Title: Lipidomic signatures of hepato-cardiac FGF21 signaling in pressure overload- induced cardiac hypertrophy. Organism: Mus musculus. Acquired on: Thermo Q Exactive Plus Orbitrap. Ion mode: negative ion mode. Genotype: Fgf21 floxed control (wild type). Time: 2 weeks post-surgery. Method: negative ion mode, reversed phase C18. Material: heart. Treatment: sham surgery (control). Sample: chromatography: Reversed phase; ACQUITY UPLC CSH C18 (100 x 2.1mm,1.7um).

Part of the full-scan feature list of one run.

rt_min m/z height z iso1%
7.21 477.0385 7.0e4 - -
7.21 226.9945 6.8e4 - -
7.21 555.0297 6.6e4 - -
7.22 886.4557 2.6e5 - -
7.22 787.8019 9.5e4 - -
7.23 301.0118 6.8e4 - -
7.24 170.9899 9.5e4 - -
7.24 245.0040 9.3e4 - -
7.24 593.0437 9.2e4 - -
7.24 595.0226 9.2e4 - -
7.25 849.4493 2.9e5 - -
7.25 887.4588 1.6e5 - -
7.25 152.9956 1.3e5 - -
7.25 760.5155 8.2e4 - -
7.26 856.5121 1.5e5 - -
7.26 744.5281 1.0e5 - -
7.27 742.5236 1.7e5 - -
7.27 205.0086 8.6e4 - -
7.27 331.0223 6.7e4 - -
7.28 285.0006 1.2e5 - -
7.28 617.0256 8.3e4 - -
7.28 289.0118 7.8e4 - -
7.28 401.0061 7.4e4 - -
7.28 705.0594 7.1e4 - -
7.29 793.5395 1.7e5 - -
7.29 515.0151 1.0e5 - -
7.29 953.4950 9.1e4 - -
7.29 637.0331 8.4e4 - -
7.29 803.3090 7.3e4 - -
7.31 743.5294 2.6e5 - -
7.31 832.5510 2.0e5 - -
7.31 775.5303 1.4e5 - -
7.31 349.0134 1.2e5 - -
7.31 756.5192 1.0e5 - -
7.31 485.0250 9.5e4 - -
7.31 533.0429 8.6e4 - -
7.31 523.0227 7.9e4 - -
7.31 517.0316 7.9e4 - -
7.31 575.0530 7.3e4 - -
7.31 361.0139 6.6e4 - -
7.32 916.5393 2.0e5 1 83
7.32 820.5525 1.3e5 - -
7.32 765.5186 7.5e4 - -
7.32 215.0131 7.0e4 - -
7.33 868.5360 1.8e5 1 83
7.33 355.0204 1.6e5 - -
7.33 353.0248 1.2e5 - -
7.33 377.0249 1.0e5 - -
7.33 495.0289 9.5e4 - -
7.33 391.0029 8.1e4 - -
7.33 629.0619 7.2e4 - -
7.33 248.9991 6.4e4 - -
7.34 218.9880 1.5e5 - -
7.34 742.5163 1.2e5 - -
7.34 187.0966 8.3e4 - -
7.34 657.0567 7.2e4 - -
7.34 224.9952 7.2e4 - -
7.35 220.8868 9.4e4 - -
7.35 983.4958 8.3e4 - -
7.35 319.0027 8.1e4 - -
7.35 220.9838 7.9e4 - -
7.35 249.0191 7.6e4 - -
7.35 363.0298 7.5e4 - -
7.35 395.0157 6.6e4 - -
7.35 671.0551 6.6e4 - -
7.36 951.4908 2.8e5 1 59
7.36 950.4921 2.2e5 - -
7.36 870.5475 1.1e5 - -
7.36 176.9970 9.2e4 - -
7.36 307.0020 8.7e4 - -
7.36 228.9917 8.3e4 - -
7.36 615.0463 8.1e4 - -
7.36 539.0350 7.9e4 - -
7.36 255.0063 7.4e4 - -
7.36 236.9961 6.5e4 - -
7.37 403.0224 1.0e5 - -
7.37 276.9916 9.6e4 - -
7.37 767.5434 9.3e4 - -
7.37 369.0363 9.3e4 - -
7.37 397.0116 8.3e4 - -
7.37 234.9997 7.9e4 - -
7.37 481.0306 7.3e4 - -
7.37 443.0166 7.2e4 - -
7.37 299.0162 7.1e4 - -
7.37 541.0507 7.0e4 - -
7.37 655.0409 6.3e4 - -
7.39 212.9971 8.3e4 - -
7.39 297.1628 7.6e4 - -
7.39 609.0386 7.3e4 - -
7.39 563.0341 6.8e4 - -
7.39 255.0261 6.8e4 - -
7.39 725.0444 6.5e4 - -
7.40 688.4931 1.8e5 1 53
7.40 887.5651 9.6e4 - -
7.40 813.5396 8.9e4 - -
7.40 320.9982 8.3e4 - -
7.40 683.0350 7.4e4 - -
7.40 445.0122 7.0e4 - -
7.40 633.0373 6.4e4 - -
7.40 411.0469 6.3e4 - -
7.42 708.4983 1.4e5 1 53
7.42 233.0039 1.3e5 - -
7.42 371.0153 1.1e5 - -
7.42 433.0121 1.0e5 - -
7.42 487.0210 8.1e4 - -
7.42 238.9947 7.4e4 - -
7.42 643.0410 7.1e4 - -
7.42 541.0313 6.9e4 - -
7.42 499.0409 6.8e4 - -
7.42 335.0144 6.7e4 - -
7.43 696.4984 2.2e5 1 43
7.43 291.0076 1.3e5 - -
7.43 537.0185 7.4e4 - -
7.43 587.0159 7.0e4 - -
7.43 451.0029 6.8e4 - -
7.44 162.8922 1.2e5 - -
7.44 186.9978 1.0e5 - -
7.44 230.9880 8.9e4 - -
7.44 449.0237 6.3e4 - -
7.45 250.9948 1.3e5 - -
7.45 214.9931 9.4e4 - -
7.45 777.5496 9.1e4 - -
7.45 305.0233 8.7e4 - -
7.45 315.0078 7.2e4 - -
7.45 332.9987 7.2e4 - -
7.46 209.0035 1.1e5 - -
7.46 202.9929 9.0e4 - -
7.46 601.0312 7.3e4 - -
7.46 555.0094 6.7e4 - -
7.46 509.0248 6.4e4 - -
7.48 323.0139 1.3e5 - -
7.48 817.5498 1.1e5 - -
7.48 505.0123 7.4e4 - -
7.48 298.9963 7.1e4 - -
7.48 347.0141 7.0e4 - -
7.48 281.0057 6.9e4 - -
7.48 224.9979 6.8e4 - -
7.48 595.0231 6.4e4 - -
7.49 768.5578 2.4e5 1 39
7.49 978.5079 1.2e5 - -
7.49 283.0014 1.0e5 - -
7.49 943.5576 1.0e5 - -
7.49 511.0403 1.0e5 - -
7.49 274.9960 7.9e4 - -
7.49 894.5506 7.8e4 - -
7.49 212.9970 6.9e4 - -
7.49 433.0486 6.3e4 - -
7.50 822.5675 1.8e5 1 56
7.50 197.0023 1.2e5 - -
7.50 976.5079 1.2e5 - -
7.50 229.0090 9.0e4 - -
7.50 597.0190 8.9e4 - -
7.50 769.5457 8.3e4 - -
7.50 1013.5071 8.2e4 1 74
7.50 156.8936 7.4e4 - -
7.50 356.9995 7.3e4 - -
7.50 805.5045 6.7e4 - -
7.52 948.4713 2.6e5 - -
7.52 381.0200 9.2e4 - -
7.52 152.9956 9.0e4 - -
7.52 435.0279 7.8e4 - -
7.52 557.0257 6.9e4 - -
7.52 655.0417 6.3e4 - -
7.52 411.0103 6.3e4 - -
7.53 977.5068 1.8e5 - -
7.53 529.0309 1.2e5 - -
7.53 245.0042 1.0e5 - -
7.53 923.5670 7.6e4 1 64
7.53 507.0286 7.2e4 - -
7.53 691.0419 6.8e4 - -
7.53 182.9864 6.6e4 - -
7.53 219.0045 6.5e4 - -
7.53 573.0571 6.3e4 - -
7.54 341.0044 1.2e5 - -
7.54 423.0087 8.4e4 - -
7.54 300.9921 8.0e4 - -
7.54 242.9882 7.4e4 - -
7.54 547.0585 7.4e4 - -
7.54 621.0384 6.8e4 - -
7.56 949.4736 1.8e5 - -
7.56 469.0298 1.2e5 - -
7.56 886.4397 1.1e5 - -
7.56 734.5142 1.0e5 - -
7.56 295.0016 8.7e4 - -
7.56 308.9982 8.6e4 - -
7.56 164.9957 7.4e4 - -
7.57 874.5623 1.3e5 1 68
7.57 942.5546 1.0e5 - -
7.57 230.9880 8.6e4 - -
7.57 267.0065 8.2e4 - -
7.57 583.0401 8.1e4 - -
7.57 483.0093 7.1e4 - -
7.57 549.0382 6.3e4 - -
7.58 226.9944 1.3e5 - -
7.58 477.0185 9.4e4 - -
7.58 303.0076 9.2e4 - -
7.58 497.0249 8.7e4 - -
7.58 551.0336 8.2e4 - -
7.58 453.0187 8.0e4 - -
7.58 429.0371 7.7e4 - -
